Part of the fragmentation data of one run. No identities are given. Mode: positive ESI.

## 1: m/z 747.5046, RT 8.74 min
747.5051 100
497.3046 18
491.2587 7
498.3076 5
535.4686 3
313.2623 2
492.2631 2
142.9127 2
499.3134 1
164.8969 1
243.0668 1
744.6331 1
536.4697 1
355.0598 1
91.0069 1
475.3200 1
745.5623 1
534.9667 1

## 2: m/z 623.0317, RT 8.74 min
623.0316 100
540.0042 76
558.0145 27
477.9849 27
393.9636 15
475.9888 15
455.9818 13
415.9664 11
541.0068 10
331.9439 9
413.9700 8
289.9306 6
351.9510 6
621.4507 5
142.9136 5
457.9794 4

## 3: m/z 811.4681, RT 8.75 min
585.4484 100
586.4517 42
811.4698 19
347.2075 13
747.5009 12
353.2573 8
587.4568 6
579.2769 6
573.2293 6
748.5121 5

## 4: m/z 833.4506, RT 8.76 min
833.4490 100
583.2532 11
577.2051 7
611.4617 7
584.2538 4
747.5001 3
473.3449 3
270.9694 3
578.2080 3
748.5106 2
313.2643 2
329.0196 2
634.4113 2
612.4698 1
591.5035 1
831.6167 1
585.2556 1
230.9761 1

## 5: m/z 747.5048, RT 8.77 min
747.5034 100
497.3052 21
491.2577 8
498.3074 5
535.4675 5
313.2625 4
492.2626 3
744.5114 2
745.5328 2
536.4709 2
475.3243 2
239.2214 2
355.0625 1
142.9135 1
96.9971 1
433.2249 1
628.3950 1
667.5222 1

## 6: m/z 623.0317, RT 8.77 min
623.0318 100
540.0040 88
558.0154 31
477.9844 29
393.9624 17
455.9824 17
475.9878 16
415.9661 14
331.9431 11
413.9699 9
541.0081 9
351.9494 6
289.9304 6
621.4464 6
269.9214 5
457.9806 5
287.9323 4

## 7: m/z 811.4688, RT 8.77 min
585.4472 100
586.4505 40
811.4661 19
347.2080 9
353.2569 7
587.4555 6
646.4102 6
573.2292 6
579.2815 5

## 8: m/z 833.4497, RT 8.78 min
833.4510 100
583.2507 13
611.4675 12
577.2051 11
764.5660 3
578.2091 3
313.2625 3
666.5320 3
584.2540 3
585.2522 2
831.5984 2
667.5334 2
831.5219 2
634.4060 2
591.4961 2
612.4678 2
781.1898 2
375.2435 1

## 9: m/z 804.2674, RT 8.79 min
541.1189 100
467.0966 82
355.0602 70
359.0461 58
542.1190 47
299.0480 45
468.0972 37
371.0929 34
543.1176 31
356.0615 24
429.0815 22
285.0244 21
357.0586 20
445.1122 19
223.0454 19
149.0198 18
281.0373 17
469.1000 17

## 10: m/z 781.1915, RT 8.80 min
781.1913 100
355.0605 10
357.0585 10
356.0610 8
299.0498 5
223.0459 4
359.0193 4
361.0171 3
431.0812 3
373.0900 3
371.0923 3
301.0474 3
284.9959 3
300.0502 3
358.0590 3
360.0198 2
372.0930 2
281.0374 2

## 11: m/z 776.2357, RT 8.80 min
355.0603 100
299.0492 41
356.0613 38
371.0925 36
359.0191 34
223.0456 29
429.0825 25
357.0586 21
284.9963 20
281.0374 16
372.0934 13
341.0078 13
300.0501 11
360.0198 11
430.0832 11
225.0260 10
297.0697 10
445.1150 10

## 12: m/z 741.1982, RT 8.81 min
299.0491 100
359.0191 50
281.0372 42
149.0196 30
415.0299 30
239.0781 27
300.0498 27
167.0321 25
355.0604 22
341.0077 21
225.0247 20
360.0198 18
221.0661 15
301.0471 15
344.9671 14
147.0398 14
429.0822 13
416.0306 13

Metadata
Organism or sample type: Rivulariaceae (cyanobacteria)
Instrument: maXis
This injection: method: C18 reversed phase LC-MS/MS, maXis Q-TOF, ESI
Dataset: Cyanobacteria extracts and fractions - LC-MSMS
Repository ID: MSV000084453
